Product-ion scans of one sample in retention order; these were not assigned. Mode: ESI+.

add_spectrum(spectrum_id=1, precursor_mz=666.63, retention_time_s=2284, productMz=[254.2963,264.1894,265.3313,281.7435,282.3513,298.3105,300.2811,384.6672,418.3925,426.4194,436.3459,630.4818,647.8422,648.6140], relInt=[2,18,7,5,62,2,51,2,2,13,4,9,21,100])

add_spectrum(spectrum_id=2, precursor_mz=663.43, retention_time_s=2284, productMz=[495.2786,551.2278,552.2662,607.2941,608.3061], relInt=[4,43,5,100,14])

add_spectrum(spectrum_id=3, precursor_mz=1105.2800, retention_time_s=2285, productMz=[685.4070,686.3682,925.2373,942.5543,964.5546,999.6929,1063.0957,1065.5254,1072.5271,1073.5155,1079.2294,1086.7461,1088.3264,1091.9048], relInt=[100,47,13,14,13,15,12,25,27,22,19,26,12,13])

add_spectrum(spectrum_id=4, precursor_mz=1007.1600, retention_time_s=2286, productMz=[726.8990,831.1689,901.2596,945.4133,947.4961,953.2621,963.1331,969.2678,970.0667,970.8123,987.7610,989.0154,990.6445,1005.4590], relInt=[65,43,39,38,41,47,36,35,57,38,47,100,43,56])

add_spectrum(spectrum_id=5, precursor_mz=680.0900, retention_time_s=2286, productMz=[395.3248,542.6482,567.3500,607.4217,618.8431,620.1082,622.1614,623.3024,624.3822,661.3282,662.5140,663.2813,665.6854,668.4571], relInt=[2,3,2,2,2,2,2,7,2,15,12,100,2,2])

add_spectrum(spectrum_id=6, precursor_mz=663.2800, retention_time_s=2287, productMz=[306.7775,495.1901,546.7004,551.2697,606.5775,607.3946], relInt=[1,5,1,41,11,100])

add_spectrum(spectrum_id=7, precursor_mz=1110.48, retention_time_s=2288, productMz=[445.0224,446.1298,686.5712,688.5380,768.4198,930.5458,946.5376,947.6737,948.5527,949.5736,1078.5601,1090.4777,1091.4714,1092.7114], relInt=[100,1,4,32,4,3,6,6,70,1,1,1,1,2])

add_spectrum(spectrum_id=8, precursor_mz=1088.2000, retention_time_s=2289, productMz=[664.6041,665.8497,666.6327,682.3810,684.5957,826.4707,828.5773,924.2664,925.5638,926.3073,1068.4906,1069.4316,1070.3329], relInt=[20,17,100,1,4,1,6,16,19,62,1,1,2])

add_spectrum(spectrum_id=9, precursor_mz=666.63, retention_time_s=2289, productMz=[264.2001,265.2449,280.2231,282.3188,298.2374,300.2341,366.2615,384.2807,426.3467,436.4017,620.6252,630.4201,647.6017,648.6547], relInt=[16,2,3,51,2,51,3,4,10,7,3,10,12,100])

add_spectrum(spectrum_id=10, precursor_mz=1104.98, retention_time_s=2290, productMz=[680.5924,685.3969,686.4659,909.3951,910.5983,929.0414,965.2242,990.5901,1007.3169,1043.0336,1076.9640,1085.7166,1086.4841,1088.2048], relInt=[17,100,27,9,8,10,12,8,9,9,9,16,18,12])

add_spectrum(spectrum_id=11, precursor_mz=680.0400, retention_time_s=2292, productMz=[383.3892,539.2094,542.7979,567.2159,606.1296,610.9946,620.4929,622.8130,623.4968,642.9260,660.1594,661.3576,662.8351,663.4641], relInt=[3,4,4,3,3,3,3,6,13,5,3,31,39,100])

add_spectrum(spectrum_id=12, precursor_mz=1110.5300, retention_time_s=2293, productMz=[445.0663,446.1532,686.6404,687.6828,688.5684,768.6419,930.5568,946.6211,948.4794,949.4924,1091.9126,1092.7200], relInt=[100,2,4,2,31,3,3,5,76,2,2,2])

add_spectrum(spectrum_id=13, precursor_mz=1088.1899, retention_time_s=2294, productMz=[664.5795,665.5993,666.6549,684.6099,828.5459,908.5087,924.2111,925.6429,926.4250,1069.8107,1070.4808], relInt=[24,10,100,5,5,1,17,20,52,2,3])

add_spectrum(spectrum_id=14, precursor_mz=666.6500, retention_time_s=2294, productMz=[264.3070,270.1968,280.2866,282.2436,298.3067,300.2136,384.3817,408.4432,426.3683,436.4161,618.5668,630.6683,647.8745,648.7178], relInt=[14,3,2,47,2,32,4,2,9,3,2,10,21,100])

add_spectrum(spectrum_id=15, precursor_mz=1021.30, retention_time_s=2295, productMz=[353.0270,726.2482,743.1324,801.4879,811.2726,933.3515,945.7010,950.6172,968.8412,977.4001,983.7653,988.4175,1001.5535,1012.6699], relInt=[56,40,84,42,47,28,56,44,60,43,74,60,100,82])

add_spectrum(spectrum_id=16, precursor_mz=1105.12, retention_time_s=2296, productMz=[467.0970,685.4924,686.4436,877.6060,909.1322,942.8159,968.5327,1037.4988,1062.0585,1068.5660,1072.3190,1074.4005,1086.1344,1087.2249], relInt=[13,100,23,10,13,26,22,10,13,17,17,12,32,26])

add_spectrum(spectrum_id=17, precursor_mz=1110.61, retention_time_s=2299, productMz=[444.9926,446.0493,687.7404,688.5839,689.6123,768.3824,930.6488,931.6381,946.3662,947.4735,948.5487,949.5718,1077.2633,1092.6124], relInt=[100,4,4,35,4,3,3,1,3,5,79,11,2,2])

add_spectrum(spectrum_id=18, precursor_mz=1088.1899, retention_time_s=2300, productMz=[648.8265,664.5764,665.8075,666.6973,682.4076,683.5464,684.6017,828.4066,923.6809,924.2986,925.5828,926.2965,1069.0482,1070.7928], relInt=[1,23,19,100,1,1,6,6,3,16,17,60,2,3])

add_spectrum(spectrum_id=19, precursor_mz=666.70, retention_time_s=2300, productMz=[262.2320,264.2378,282.3430,299.3260,300.2688,366.3816,384.3861,426.4328,436.3065,618.4819,629.8904,630.6783,647.7029,648.5809], relInt=[2,14,58,3,50,2,5,10,4,2,3,10,17,100])

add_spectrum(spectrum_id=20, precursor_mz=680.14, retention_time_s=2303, productMz=[554.9571,564.6488,567.2037,607.2896,620.6483,623.1267,624.2301,635.0206,643.0277,661.3331,662.6512,663.4160], relInt=[1,1,2,1,1,9,1,1,1,12,12,100])

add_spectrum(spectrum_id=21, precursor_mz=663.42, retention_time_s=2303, productMz=[495.2667,551.1540,606.7435,607.3964], relInt=[4,47,27,100])

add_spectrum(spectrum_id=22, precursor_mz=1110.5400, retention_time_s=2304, productMz=[444.9967,446.0197,686.6382,687.5782,688.5828,689.7194,768.5063,930.7235,946.6169,947.8123,948.5746,949.6105,1091.9731,1092.7805], relInt=[100,5,4,2,28,3,4,2,5,6,58,6,2,2])

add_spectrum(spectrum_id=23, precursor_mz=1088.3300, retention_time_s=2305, productMz=[648.5135,664.5801,665.8282,666.6243,684.4779,828.3895,908.4946,924.2367,925.7216,926.3400,1023.8494,1068.7048,1070.4629,1071.2983], relInt=[1,22,20,100,6,6,1,15,26,62,1,2,1,1])

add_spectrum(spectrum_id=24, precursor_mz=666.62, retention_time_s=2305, productMz=[264.2383,265.3336,280.2928,282.2456,300.2400,384.0864,408.4600,426.3160,602.8118,618.6083,630.4896,647.6406,648.5963,649.1977], relInt=[13,6,3,68,36,2,2,8,2,3,9,13,100,2])

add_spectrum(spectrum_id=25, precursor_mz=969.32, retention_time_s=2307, productMz=[279.2233,291.1897,397.1672,423.0527,557.4346,572.8701,690.2242,837.6877,881.3304,898.1132,899.4798,925.1861,949.4578,960.9045], relInt=[36,48,30,31,54,31,100,34,48,36,28,68,29,24])

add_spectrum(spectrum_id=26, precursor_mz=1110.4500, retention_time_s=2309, productMz=[445.0850,446.1723,666.5782,686.6797,687.6992,688.6620,768.7416,928.3379,930.6135,946.5940,947.5164,948.6036,1028.7737,1091.5073], relInt=[100,2,1,4,2,34,2,1,2,8,4,81,1,2])

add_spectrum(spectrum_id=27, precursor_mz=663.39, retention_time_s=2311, productMz=[495.2666,551.2375,552.2950,607.2740,608.2994,645.3154], relInt=[4,39,4,100,12,1])

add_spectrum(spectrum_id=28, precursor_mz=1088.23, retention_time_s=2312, productMz=[664.5724,665.7079,666.6272,682.7906,684.5205,828.6105,924.2526,925.6685,926.4132,1064.1770,1068.8402,1069.9114,1070.7306,1071.4563], relInt=[25,15,100,1,4,7,16,23,55,2,3,3,3,1])

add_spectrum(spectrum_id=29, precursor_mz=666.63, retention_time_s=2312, productMz=[252.2177,264.2506,265.0844,280.3223,282.2176,300.2375,384.4086,422.4114,426.3409,436.3752,618.6109,630.5980,647.5646,648.5781], relInt=[2,14,6,3,52,25,3,2,7,3,2,6,11,100])

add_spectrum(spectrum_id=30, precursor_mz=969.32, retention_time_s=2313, productMz=[291.2421,387.2780,431.1769,441.1240,485.2686,573.4004,574.1731,661.5864,690.3743,691.2204,749.4433,881.5804,925.3474,950.5002], relInt=[100,43,32,37,61,36,41,41,31,52,40,40,78,53])

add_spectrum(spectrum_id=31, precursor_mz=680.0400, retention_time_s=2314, productMz=[413.1696,544.5118,567.3718,610.0370,618.4116,623.2174,624.4572,633.7682,649.3552,660.2729,661.3801,662.6818,663.2937,663.9854], relInt=[2,2,3,2,2,8,3,2,2,4,15,18,100,2])

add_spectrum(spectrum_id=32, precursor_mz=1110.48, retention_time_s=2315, productMz=[426.9534,445.0943,686.4846,688.5638,768.5663,832.1475,930.5671,946.5077,947.9106,948.5519,949.6937,1006.5132,1050.6122,1092.3247], relInt=[1,100,4,31,4,1,5,5,9,58,3,2,2,2])

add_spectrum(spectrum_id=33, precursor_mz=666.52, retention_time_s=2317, productMz=[264.2850,265.1810,282.3453,283.2863,300.2963,384.3755,426.4996,436.4377,456.1863,620.5683,630.5698,647.4428,648.5536,649.5914], relInt=[16,4,56,4,32,5,7,7,3,5,7,7,100,5])

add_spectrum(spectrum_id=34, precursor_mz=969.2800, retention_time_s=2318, productMz=[291.1317,308.9900,335.2087,405.0329,421.0580,441.2185,642.9216,690.2863,749.3683,831.5729,837.1752,881.4841,925.4236,957.9993], relInt=[100,41,67,32,34,34,36,59,38,58,49,36,35,43])

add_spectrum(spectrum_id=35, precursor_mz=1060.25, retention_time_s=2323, productMz=[636.5931,638.4781,656.7117,781.3447,800.6349,896.2130,898.1497,922.5929,964.5444,1004.7546,1016.7928,1041.1416,1042.1053,1043.2629], relInt=[11,100,1,2,7,6,72,1,2,2,3,3,2,4])

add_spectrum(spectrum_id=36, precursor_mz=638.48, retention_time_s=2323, productMz=[263.3073,282.2258,300.3318,350.3090,356.3793,408.4163,428.4851,584.6295,591.0198,602.1287,602.7311,610.8863,619.9275,620.5818], relInt=[1,67,34,2,3,2,2,4,2,7,3,3,7,100])

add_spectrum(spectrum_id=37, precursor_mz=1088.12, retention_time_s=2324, productMz=[664.5811,665.8331,666.6285,684.6040,828.5948,924.2040,925.2352,926.2849,947.4120,1055.3779,1068.6312,1069.2358,1069.9797,1070.9689], relInt=[28,23,100,7,6,31,17,64,2,3,5,3,10,3])

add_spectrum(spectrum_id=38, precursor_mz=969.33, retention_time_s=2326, productMz=[291.3077,335.2958,344.1553,359.1575,438.6791,441.1354,573.5123,617.3089,690.3810,691.1978,692.3309,793.3342,925.5405,963.9728], relInt=[79,32,36,40,39,55,80,34,98,100,32,33,56,87])

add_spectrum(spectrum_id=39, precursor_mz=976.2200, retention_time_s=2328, productMz=[696.2239,698.2116,703.5721,749.5338,836.2390,915.5851,935.7789,938.3178,939.2913,944.5097,953.7796,956.8199,957.6787,958.5213], relInt=[30,40,27,70,38,37,28,28,38,56,30,70,100,63])

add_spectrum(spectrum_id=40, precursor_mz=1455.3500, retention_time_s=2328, productMz=[931.0798,1235.8579,1257.4650,1303.8732,1356.3719,1385.0878,1402.4591,1404.9896,1408.4330,1423.3556,1426.0593,1427.4612,1429.4943,1437.4686], relInt=[15,17,16,21,23,40,47,35,22,54,32,100,16,24])

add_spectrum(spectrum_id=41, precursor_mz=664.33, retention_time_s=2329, productMz=[495.2242,496.3400,551.1933,552.2331,607.4680,608.3294,609.2503], relInt=[1,3,9,39,19,100,1])

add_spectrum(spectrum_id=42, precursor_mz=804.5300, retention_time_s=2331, productMz=[413.2178,414.2236,664.5967,733.1516,734.1374,744.0322,745.2835,746.5190,771.5121,772.5035,773.4820,785.0896,786.2810,787.2872], relInt=[100,11,6,39,24,12,14,6,14,14,9,8,9,19])

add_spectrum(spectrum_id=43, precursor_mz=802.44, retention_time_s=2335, productMz=[538.2512,616.8691,662.7522,733.7984,742.1820,743.4952,765.1553,766.2999,770.4033,771.3797,783.4962,784.6819,786.5146,792.4186], relInt=[29,26,44,27,34,72,27,28,100,59,38,96,20,23])

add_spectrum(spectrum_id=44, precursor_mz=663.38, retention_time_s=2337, productMz=[495.1693,551.2422,552.2036,607.2944,608.3381], relInt=[4,37,6,100,13])

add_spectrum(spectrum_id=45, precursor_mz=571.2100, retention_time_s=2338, productMz=[199.0775,221.0801,341.0865,355.6723,385.1015,428.2344,436.7809,518.8509,534.9897,540.7153,553.0847,554.1902,554.8167,562.7646], relInt=[9,9,9,19,12,27,100,13,11,10,15,22,9,40])

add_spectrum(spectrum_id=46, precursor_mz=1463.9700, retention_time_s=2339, productMz=[685.6276,1108.9729,1233.1362,1250.8749,1366.1348,1389.3467,1407.7115,1422.5339,1423.4761,1425.2756,1427.6709,1439.7194,1443.5614,1445.7860], relInt=[40,67,43,29,29,29,100,29,29,44,47,62,31,52])

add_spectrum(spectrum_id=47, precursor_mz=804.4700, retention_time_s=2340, productMz=[413.2750,414.3173,663.9205,665.4944,733.1778,734.2277,743.4564,745.4012,771.3331,772.4202,773.5278,785.5082,786.5081,787.4914], relInt=[100,15,9,7,68,28,7,14,15,48,26,11,16,16])

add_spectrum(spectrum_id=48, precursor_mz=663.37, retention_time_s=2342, productMz=[495.2337,551.1934,552.2757,607.2764,608.2707,645.2360], relInt=[4,39,6,100,13,1])

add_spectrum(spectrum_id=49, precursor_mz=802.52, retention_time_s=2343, productMz=[504.3264,538.3246,619.4619,620.2993,663.2375,742.3223,743.4248,744.3725,762.6029,770.4302,771.5873,783.1097,784.2184,785.3589], relInt=[18,12,14,10,12,26,24,31,10,100,29,16,55,15])

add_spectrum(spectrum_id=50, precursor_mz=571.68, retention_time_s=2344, productMz=[221.0599,341.1689,355.8300,377.6858,385.0594,399.8230,421.6745,428.8990,436.9243,518.9623,541.0425,553.2966,554.4224,562.8314], relInt=[6,6,12,11,6,6,10,6,44,13,8,8,17,100])

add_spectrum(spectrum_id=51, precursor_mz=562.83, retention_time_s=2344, productMz=[177.0926,199.1453,220.9534,237.9505,243.0734,333.6629,355.9241,383.8019,385.2311,399.9137,421.6922,428.3055,436.7621,547.2304], relInt=[17,41,30,10,43,12,18,26,12,13,16,100,87,38])

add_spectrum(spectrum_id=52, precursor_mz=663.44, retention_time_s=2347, productMz=[495.3137,551.2072,552.2937,607.2873,608.3769,617.1622], relInt=[3,38,7,100,17,1])

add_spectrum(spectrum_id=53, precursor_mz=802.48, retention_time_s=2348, productMz=[504.3377,538.2701,620.3486,742.6224,743.3982,744.4843,755.2922,756.6025,770.4048,771.4260,774.1557,783.5314,784.4081,785.4791], relInt=[17,23,15,16,30,14,13,11,100,53,18,22,39,18])

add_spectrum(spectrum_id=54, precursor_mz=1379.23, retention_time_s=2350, productMz=[955.8160,1015.8414,1093.4312,1100.0288,1311.1791,1324.9296,1329.4318,1332.5026,1337.2567,1341.5702,1345.7200,1347.3895,1360.6559,1361.4441], relInt=[23,23,30,23,26,33,30,32,54,36,91,39,100,37])

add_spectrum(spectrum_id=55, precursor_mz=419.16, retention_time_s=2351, productMz=[127.0961,145.0699,149.0211,166.9891,184.0126,274.8563,282.8226,293.1353,350.8776,359.1274,375.0174,382.8668,401.0269,401.9943], relInt=[23,3,77,9,7,100,16,44,5,6,4,3,9,5])

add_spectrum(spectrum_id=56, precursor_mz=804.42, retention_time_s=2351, productMz=[413.2092,414.2779,538.3585,664.0624,733.2222,734.2700,744.3842,745.4105,771.2137,772.3989,773.3255,785.2047,786.3168,787.4991], relInt=[100,16,9,12,49,37,12,17,42,76,10,9,17,20])

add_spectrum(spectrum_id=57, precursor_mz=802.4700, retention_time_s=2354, productMz=[504.3427,520.3838,538.2905,742.2690,743.2785,755.3945,756.1502,757.2815,770.4429,771.5130,783.3409,784.4732,789.0250,790.9819], relInt=[20,10,18,16,13,7,7,6,100,27,19,12,8,7])

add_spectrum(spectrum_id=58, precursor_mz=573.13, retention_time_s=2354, productMz=[355.2534,378.0379,380.1188,422.4287,436.9258,437.8387,439.1532,520.0948,541.3922,554.1171,555.1389,556.0819,563.2567,563.9867], relInt=[2,4,2,2,9,4,3,2,2,4,10,2,100,25])

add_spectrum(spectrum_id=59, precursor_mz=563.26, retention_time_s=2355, productMz=[177.0540,221.1556,230.0998,242.9927,252.7767,297.1992,334.0628,356.3150,377.7714,378.8398,385.0187,437.0120,519.6311,547.1352], relInt=[21,18,15,59,13,12,35,24,17,16,21,100,23,25])

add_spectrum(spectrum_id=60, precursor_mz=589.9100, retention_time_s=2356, productMz=[281.1566,448.8051,454.4908,504.7820,520.7436,529.2947,530.5273,543.3967,544.4086,545.2939,553.1144,571.5782,572.5628,573.4160], relInt=[52,84,71,57,54,57,68,48,34,43,62,100,77,71])

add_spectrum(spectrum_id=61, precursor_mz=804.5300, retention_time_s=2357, productMz=[413.2195,414.3331,520.3737,663.7643,664.5690,733.0984,734.2161,744.4365,745.4575,771.4693,772.3974,773.5396,786.2270,787.3693], relInt=[100,18,12,15,12,65,34,17,19,47,84,29,18,20])

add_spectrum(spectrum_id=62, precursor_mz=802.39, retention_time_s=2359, productMz=[504.4608,538.2779,587.3887,619.3745,662.9372,663.7992,743.3259,745.2059,767.9989,770.4122,771.4323,783.5184,784.5336,790.8349], relInt=[12,18,11,10,11,7,15,8,7,100,39,14,13,7])

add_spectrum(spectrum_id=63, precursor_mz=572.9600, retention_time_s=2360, productMz=[377.7940,384.8170,400.4748,422.0546,436.8516,466.0378,520.2099,536.0427,553.8145,554.9520,556.0333,562.7641,563.4085,564.3712], relInt=[2,2,2,2,12,2,2,2,3,6,3,100,62,2])

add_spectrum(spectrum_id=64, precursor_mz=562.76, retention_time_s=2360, productMz=[177.0653,221.2828,229.9285,243.0742,251.8130,264.9159,295.8247,355.7281,377.9815,385.0154,399.9252,428.4198,436.8112,547.3105], relInt=[18,34,12,15,22,18,13,19,15,18,15,92,100,16])

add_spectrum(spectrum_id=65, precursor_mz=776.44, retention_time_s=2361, productMz=[496.4991,520.2353,538.4838,640.5737,716.7493,718.5677,729.7087,730.6577,744.3940,745.5369,757.0950,757.7411,758.9048,759.6710], relInt=[7,16,9,8,15,9,10,6,100,37,13,8,30,11])

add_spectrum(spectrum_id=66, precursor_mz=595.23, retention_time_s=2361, productMz=[203.0666,264.8930,282.9436,284.0834,313.2473,353.2031,357.1226,415.1865,416.3203,433.3583,577.2057,578.2813], relInt=[2,3,16,1,2,1,1,100,11,1,19,2])

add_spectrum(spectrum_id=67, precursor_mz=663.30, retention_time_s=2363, productMz=[495.2335,551.2334,606.6616,607.3046], relInt=[5,45,10,100])

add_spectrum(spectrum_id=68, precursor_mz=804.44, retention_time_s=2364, productMz=[413.2128,414.2050,506.4861,520.3439,664.2875,733.1295,734.2190,745.3668,770.4241,771.3567,772.4832,785.2129,786.4560,787.3935], relInt=[62,12,7,10,7,60,28,9,27,46,100,11,7,10])

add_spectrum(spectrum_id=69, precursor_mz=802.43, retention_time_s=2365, productMz=[504.4072,520.2294,538.3115,587.4366,619.5009,740.5922,742.3633,743.5119,755.3046,770.3715,771.4219,783.6366,784.3801,792.2681], relInt=[10,9,9,7,5,6,6,5,5,100,21,4,8,6])

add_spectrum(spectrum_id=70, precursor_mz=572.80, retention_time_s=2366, productMz=[355.7282,377.7730,399.9904,421.8430,436.8258,437.9937,439.1013,514.3533,540.6159,554.2437,554.9136,562.7411,563.4129,564.5461], relInt=[2,2,3,4,16,2,3,3,2,6,6,100,54,3])

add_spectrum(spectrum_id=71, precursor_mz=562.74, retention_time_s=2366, productMz=[177.0849,199.1127,221.0931,286.9069,355.7755,368.8128,385.1444,402.9425,428.2403,436.7898,509.5331,518.8555,540.6766,547.3087], relInt=[9,7,24,11,7,14,21,6,48,100,8,6,6,8])

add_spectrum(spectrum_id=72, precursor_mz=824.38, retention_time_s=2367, productMz=[523.4498,549.4961,550.6054,551.4821,577.4691,641.3914,642.4181,765.2527,766.3055,792.3757,793.4731,804.7127,805.4141,806.3694], relInt=[4,3,2,10,2,32,8,100,22,6,2,2,5,4])

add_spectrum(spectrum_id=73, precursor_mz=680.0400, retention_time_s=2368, productMz=[184.0783,542.6566,544.5493,567.2606,605.2763,622.3931,623.2580,624.2383,633.0525,635.2586,660.7123,661.3669,662.6609,663.3583], relInt=[6,2,3,2,3,2,5,4,3,2,2,13,18,100])

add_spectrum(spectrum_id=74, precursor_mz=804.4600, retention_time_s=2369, productMz=[413.2690,504.4448,506.3724,520.2955,538.2708,539.2068,733.0975,734.1598,743.5789,745.5787,770.3917,771.4376,772.4898,786.2780], relInt=[62,11,8,20,22,7,64,23,10,9,90,79,100,10])

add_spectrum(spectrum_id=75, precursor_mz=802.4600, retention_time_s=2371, productMz=[504.4271,520.3215,538.3004,539.3418,575.3694,587.3398,662.3488,663.3406,741.4903,742.3599,743.4171,770.3925,771.3821,784.5304], relInt=[13,10,18,3,3,9,3,3,5,4,5,100,20,7])

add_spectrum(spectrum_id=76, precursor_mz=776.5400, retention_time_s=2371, productMz=[478.4458,496.2839,520.1684,538.3847,561.4090,639.3785,641.3359,718.1920,738.4202,744.4152,745.4178,757.2375,758.3492,759.5201], relInt=[6,10,14,5,7,4,7,6,4,100,25,6,7,7])

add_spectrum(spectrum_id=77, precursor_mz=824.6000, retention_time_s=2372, productMz=[523.3179,549.3867,551.4673,641.3875,642.4085,764.6755,765.3618,766.3398,791.8288,792.4929,793.4124,805.3343,806.3881,807.4390], relInt=[2,2,9,34,13,9,100,32,2,5,2,2,2,2])

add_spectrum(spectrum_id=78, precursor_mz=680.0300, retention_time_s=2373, productMz=[184.0082,542.5918,567.3314,612.6367,618.4632,620.6721,621.5967,622.8169,623.4775,624.3873,660.5042,661.3967,662.7044,663.3588], relInt=[9,3,2,3,2,3,2,4,7,3,5,16,27,100])

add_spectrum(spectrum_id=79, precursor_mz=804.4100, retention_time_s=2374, productMz=[413.2457,504.4180,505.6022,520.3494,538.2827,539.1854,587.2253,664.2816,733.1185,734.2542,744.4396,770.3860,771.3904,772.4318], relInt=[47,12,14,14,23,11,9,8,46,16,8,100,97,80])

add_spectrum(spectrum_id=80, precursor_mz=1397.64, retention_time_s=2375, productMz=[824.5251,999.5095,1006.7583,1174.2406,1223.2294,1234.1016,1349.6145,1350.3342,1356.7690,1357.9291,1366.6530,1373.0751,1378.2490,1379.3383], relInt=[27,18,22,17,21,21,21,100,18,68,19,38,27,30])

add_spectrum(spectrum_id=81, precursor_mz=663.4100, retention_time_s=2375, productMz=[495.2142,551.2230,552.3433,607.2636,608.2955], relInt=[4,38,7,100,14])

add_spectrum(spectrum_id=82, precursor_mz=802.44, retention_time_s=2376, productMz=[248.9790,504.4793,520.2642,538.3425,586.8172,587.6126,619.3040,743.4118,744.6547,770.4018,771.5085,780.0856,783.7001,784.6352], relInt=[6,14,12,14,6,6,8,9,5,100,46,6,15,7])

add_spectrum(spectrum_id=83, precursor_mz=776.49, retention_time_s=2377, productMz=[478.2431,496.3317,520.2310,561.3862,637.2237,641.3105,708.5652,718.6380,740.4987,744.4350,745.4353,757.3856,758.2621,759.5014], relInt=[4,10,12,5,3,3,3,5,4,100,25,4,5,4])

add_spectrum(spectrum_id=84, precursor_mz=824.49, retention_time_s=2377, productMz=[523.4816,537.6036,549.4610,550.6476,551.4578,641.3757,642.4410,765.3280,766.3254,792.4036,793.5400,805.2728,806.3233], relInt=[2,1,2,1,7,34,8,100,23,6,2,3,2])

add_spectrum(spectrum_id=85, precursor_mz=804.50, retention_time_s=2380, productMz=[413.2968,504.2990,506.6859,520.3702,538.4355,539.3328,590.7696,664.1757,733.2078,734.1911,771.4003,772.4271,773.6265,786.6398], relInt=[71,13,8,9,10,17,8,12,42,22,100,83,16,8])

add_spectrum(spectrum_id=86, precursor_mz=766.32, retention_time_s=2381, productMz=[641.4510,642.4489,643.4384], relInt=[22,100,53])

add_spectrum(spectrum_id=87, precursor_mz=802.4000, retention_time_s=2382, productMz=[504.4451,520.1339,538.2178,539.3245,587.5577,619.3489,662.3491,695.4523,731.5804,742.3808,743.3246,770.3825,771.4495,789.5153], relInt=[9,13,17,3,8,6,3,2,2,7,5,100,15,3])

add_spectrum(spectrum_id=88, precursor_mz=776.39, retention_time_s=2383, productMz=[478.2860,496.4118,520.2651,538.2996,561.3285,639.0800,640.1435,716.5621,717.5283,740.2444,744.4046,745.3657,757.5178,758.4533], relInt=[6,10,14,3,7,3,3,2,2,2,100,13,5,6])

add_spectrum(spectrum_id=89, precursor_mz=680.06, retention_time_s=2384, productMz=[184.0704,544.7549,605.2561,610.6238,611.5639,622.5937,623.3760,624.5498,643.2458,645.1628,660.5995,661.3588,662.7338,663.3605], relInt=[7,1,2,2,1,2,3,1,2,1,2,16,22,100])

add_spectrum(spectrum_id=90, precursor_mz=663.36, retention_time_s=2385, productMz=[495.2053,551.2514,606.5461,607.2989], relInt=[5,45,12,100])

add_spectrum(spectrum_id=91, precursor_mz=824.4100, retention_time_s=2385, productMz=[523.3887,549.3742,551.4534,640.6978,641.3987,642.4728,765.2897,766.3002,792.4053,793.4450,805.2187,806.1102], relInt=[2,2,4,2,30,8,100,21,4,2,2,1])

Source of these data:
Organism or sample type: Picocystis sp.
Mass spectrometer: LTQ XL
Preparation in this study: Total lipid extracts of phytoplankton cultures analysed by LC-MS on an LTQ XL in positive ion mode.
Extract: total lipid extract
Strain: SENEW1
Method: LTQ XL, positive mode
Dataset: Eukaryotic marine phytoplankton cultures total lipid extracts positive mode
